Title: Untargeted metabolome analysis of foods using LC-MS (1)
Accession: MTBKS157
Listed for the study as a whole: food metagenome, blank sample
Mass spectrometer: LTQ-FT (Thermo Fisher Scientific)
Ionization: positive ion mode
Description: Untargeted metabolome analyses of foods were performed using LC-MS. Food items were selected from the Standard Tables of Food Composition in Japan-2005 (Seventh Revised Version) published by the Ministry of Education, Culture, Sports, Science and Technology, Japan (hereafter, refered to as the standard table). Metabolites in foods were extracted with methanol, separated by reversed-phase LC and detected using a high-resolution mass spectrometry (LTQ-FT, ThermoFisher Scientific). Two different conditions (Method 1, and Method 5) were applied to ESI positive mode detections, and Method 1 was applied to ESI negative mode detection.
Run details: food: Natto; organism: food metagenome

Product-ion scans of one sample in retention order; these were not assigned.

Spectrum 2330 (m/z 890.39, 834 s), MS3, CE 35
391.297 14
419.331 92
437.377 100
743.013 13
785.610 43
854.206 38
862.696 38
872.666 73

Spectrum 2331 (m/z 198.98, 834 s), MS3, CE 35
171.103 100

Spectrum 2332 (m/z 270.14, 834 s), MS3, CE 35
199.045 100
225.088 24

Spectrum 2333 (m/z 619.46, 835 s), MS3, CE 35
279.364 4
285.222 7
323.155 5
325.509 17
418.350 4
419.226 4
439.628 9
456.162 8
468.349 5
472.166 5
473.281 14
491.449 5
506.370 5
547.285 8
548.183 5
557.669 5
571.072 4
583.500 14
584.382 63
586.278 4
587.495 8
601.542 78
602.458 100
603.331 13

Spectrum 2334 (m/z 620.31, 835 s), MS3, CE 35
224.941 4
265.965 6
341.194 11
358.496 8
378.195 8
473.006 4
474.413 7
475.416 4
482.566 3
492.304 10
498.454 11
506.553 9
509.306 8
533.235 4
540.201 4
548.338 10
557.277 3
567.281 4
574.127 4
577.985 4
582.839 3
583.635 4
584.524 6
585.246 9
585.876 6
602.399 55
603.327 100

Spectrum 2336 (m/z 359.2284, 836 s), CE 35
130.011 7
147.025 35
161.042 21
171.095 19
198.985 100
260.258 7
270.164 46
341.369 13

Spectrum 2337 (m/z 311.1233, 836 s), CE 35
293.090 100
302.013 4

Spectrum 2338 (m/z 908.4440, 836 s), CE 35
332.268 4
419.293 7
437.276 100
454.296 3
472.279 5
536.394 5
765.507 3
785.372 4
803.432 19
872.488 7
889.851 7
890.470 43
891.557 4

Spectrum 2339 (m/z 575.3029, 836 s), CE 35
198.955 10
217.117 4
227.009 4
234.180 11
288.189 23
312.909 5
331.263 19
342.235 11
349.221 22
425.251 5
443.237 69
460.160 5
539.061 8
540.300 10
556.460 19
557.334 100
558.257 19
565.990 4

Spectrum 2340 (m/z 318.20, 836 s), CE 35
185.083 9
187.108 7
200.982 22
205.064 85
211.052 11
213.066 100
228.166 7
229.188 92
247.136 5
272.302 5
283.140 8
286.176 5
294.703 5
300.106 59
301.214 9
308.887 14
309.830 8
311.955 11

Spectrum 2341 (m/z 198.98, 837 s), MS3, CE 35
171.148 100

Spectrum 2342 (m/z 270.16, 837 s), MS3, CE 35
171.123 7
199.029 100
225.168 23

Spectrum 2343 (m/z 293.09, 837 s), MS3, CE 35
182.107 21
247.151 100
275.077 29

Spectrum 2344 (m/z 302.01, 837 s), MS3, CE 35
85.439 22
120.007 8
133.332 13
140.050 11
235.848 38
255.038 30
271.982 10
273.686 18
279.143 64
284.364 18
293.382 100

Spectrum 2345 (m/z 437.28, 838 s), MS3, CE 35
152.033 4
156.279 4
195.131 5
225.054 84
234.893 4
243.195 100
322.321 5
332.254 36
340.188 18
350.218 26
419.315 94

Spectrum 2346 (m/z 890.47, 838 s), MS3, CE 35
355.213 3
389.341 15
401.264 13
419.364 100
437.214 73
472.425 19
474.418 11
536.520 4
552.543 7
590.407 11
638.485 5
659.418 4
674.276 4
692.519 4
705.467 6
707.489 4
728.604 6
791.516 4
848.492 6
854.528 17
862.643 24
872.516 88
873.581 5

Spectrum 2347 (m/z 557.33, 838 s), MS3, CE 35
285.276 12
313.140 3
314.188 4
331.199 100
425.198 4
427.121 4
444.261 4
539.310 9
540.257 10

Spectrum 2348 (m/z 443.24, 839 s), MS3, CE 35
129.921 8
171.164 5
198.899 12
217.128 100
227.068 11
266.791 3
329.910 41
340.344 5
342.300 14
425.333 41

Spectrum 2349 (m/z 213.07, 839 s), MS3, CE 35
185.085 100

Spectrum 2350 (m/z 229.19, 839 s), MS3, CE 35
70.119 19
86.046 83
86.883 22
181.146 25
183.092 73
200.942 100

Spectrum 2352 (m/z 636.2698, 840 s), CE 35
283.211 17
288.823 9
324.853 100
326.036 42
341.106 11
342.832 13
358.295 7
376.108 13
448.370 41
449.374 15
474.238 8
486.881 59
488.010 26
491.421 29
505.032 12
532.600 8
565.554 8
583.344 35
584.452 14
585.461 10
600.387 9
601.460 13
602.447 10
603.266 9
618.396 86
619.344 82
620.378 39
628.575 10

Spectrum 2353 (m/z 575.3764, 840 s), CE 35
199.043 7
217.068 8
234.242 4
288.213 58
313.179 4
316.141 3
331.301 13
342.128 8
349.163 27
415.283 4
425.303 6
443.221 65
444.254 5
460.410 5
462.290 6
538.871 3
539.615 7
540.447 4
557.254 100
558.272 14
566.713 5

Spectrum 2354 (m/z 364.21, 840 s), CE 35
165.860 4
181.152 6
192.911 6
199.234 3
217.147 26
229.101 6
231.188 9
233.085 4
244.291 7
251.202 6
260.303 5
265.146 4
267.203 4
277.163 35
283.938 8
297.838 6
308.381 3
316.745 6
318.272 10
329.327 10
330.047 4
336.292 13
337.220 6
341.752 8
346.167 100
346.790 4
354.790 13
357.368 4

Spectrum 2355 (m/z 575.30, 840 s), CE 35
199.138 7
217.116 8
227.075 4
234.127 6
288.170 37
313.165 3
330.077 4
331.144 22
342.278 5
349.153 23
415.296 3
425.094 6
443.294 70
460.342 3
539.433 5
557.251 100
558.290 23

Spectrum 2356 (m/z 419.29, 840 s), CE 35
155.144 3
207.131 4
214.947 5
219.134 7
233.204 12
265.117 5
270.154 12
286.078 4
288.147 9
300.052 7
302.043 12
314.045 3
322.271 3
365.151 6
373.228 4
383.233 26
401.231 100
402.349 7
410.102 17

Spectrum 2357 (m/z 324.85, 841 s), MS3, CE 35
307.344 100

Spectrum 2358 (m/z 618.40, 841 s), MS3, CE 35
348.521 5
418.248 14
454.133 3
564.354 4
574.489 7
583.420 100
588.557 12
600.323 15
601.593 5
602.254 7

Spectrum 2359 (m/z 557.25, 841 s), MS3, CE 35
244.178 4
285.211 5
314.109 4
331.235 100
443.315 4
444.303 10
539.353 19
540.340 16

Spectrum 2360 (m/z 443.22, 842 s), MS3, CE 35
129.935 4
198.988 12
217.112 100
227.118 20
330.139 11
342.165 23
399.209 5
415.147 8
425.257 9

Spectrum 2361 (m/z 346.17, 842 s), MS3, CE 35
114.330 14
231.100 100
317.904 71
328.029 46

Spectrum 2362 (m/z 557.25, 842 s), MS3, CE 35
227.081 5
244.051 5
324.261 3
331.251 100
333.313 4
425.086 3
426.432 4
428.427 4
443.086 9
444.324 5
454.386 4
539.218 13
540.461 16

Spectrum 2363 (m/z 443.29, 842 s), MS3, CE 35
129.989 9
199.150 9
217.052 100
227.055 14
312.229 4
330.211 12
342.232 33
397.882 6
415.169 6
425.405 11

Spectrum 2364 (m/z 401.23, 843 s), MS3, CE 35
217.087 8
224.375 6
227.385 4
259.275 8
300.108 16
312.006 19
337.444 6
338.402 10
339.956 6
355.237 12
357.574 13
371.876 7
373.089 31
375.565 16
383.338 100
384.425 11

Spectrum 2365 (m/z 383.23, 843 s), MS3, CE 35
142.917 6
209.069 18
323.262 13
366.350 100

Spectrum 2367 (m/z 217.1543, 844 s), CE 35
71.925 100
118.024 24
171.014 77
188.924 7
199.036 84

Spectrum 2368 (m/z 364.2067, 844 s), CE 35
215.090 46
230.987 8
232.941 100
318.222 5
346.185 20
347.379 4
356.296 3

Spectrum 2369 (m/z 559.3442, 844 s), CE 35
171.013 14
217.057 3
222.162 15
240.100 100
243.177 5
258.089 39
260.257 32
272.156 8
300.021 31
340.253 6
341.228 54
357.676 3
358.322 6
359.170 25
367.373 6
371.254 44
389.286 59
410.190 13
427.688 11
428.306 36
444.676 4
446.352 17
522.828 3
523.443 29
524.456 7
540.348 7
541.382 70
542.258 10

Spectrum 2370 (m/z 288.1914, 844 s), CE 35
171.083 4
198.987 100
213.040 20
271.200 3

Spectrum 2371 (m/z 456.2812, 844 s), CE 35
244.136 100

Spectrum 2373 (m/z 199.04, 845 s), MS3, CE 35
116.502 6
153.330 8
171.122 100

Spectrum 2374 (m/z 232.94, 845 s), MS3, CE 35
215.053 100

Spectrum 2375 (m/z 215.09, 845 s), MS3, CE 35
168.806 12
173.061 100
197.105 22

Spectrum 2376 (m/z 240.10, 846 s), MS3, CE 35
128.970 37
195.145 6
222.218 100

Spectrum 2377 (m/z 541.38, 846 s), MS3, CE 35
224.260 5
240.156 7
281.131 9
322.828 4
329.541 4
335.361 4
339.218 4
353.390 4
355.204 3
371.485 24
385.457 3
395.536 8
409.644 4
410.377 15
413.209 3
453.558 4
495.276 7
513.659 11
523.375 100
524.507 6
525.352 4

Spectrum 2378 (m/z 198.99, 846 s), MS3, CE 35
171.088 100

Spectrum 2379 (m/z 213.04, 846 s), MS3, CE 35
185.117 100

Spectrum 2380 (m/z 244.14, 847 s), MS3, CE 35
130.080 8
147.032 100
198.140 4
225.996 8
227.072 86

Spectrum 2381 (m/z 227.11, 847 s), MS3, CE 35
69.987 55
81.599 81
97.911 42
199.204 100

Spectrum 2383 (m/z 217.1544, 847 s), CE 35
71.910 100
117.971 31
171.098 80
188.797 14
199.081 89

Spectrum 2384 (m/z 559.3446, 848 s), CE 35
170.999 14
217.102 4
222.205 18
240.158 100
243.062 4
258.099 30
260.136 35
300.147 33
341.251 26
356.309 4
357.254 5
358.168 6
359.321 14
367.408 5
371.366 54
373.041 3
389.350 56
410.358 11
428.328 51
446.279 16
470.317 4
488.524 5
509.166 4
523.401 24
524.339 7
540.651 8
541.390 70
542.573 8

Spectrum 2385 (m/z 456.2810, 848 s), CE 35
244.106 100
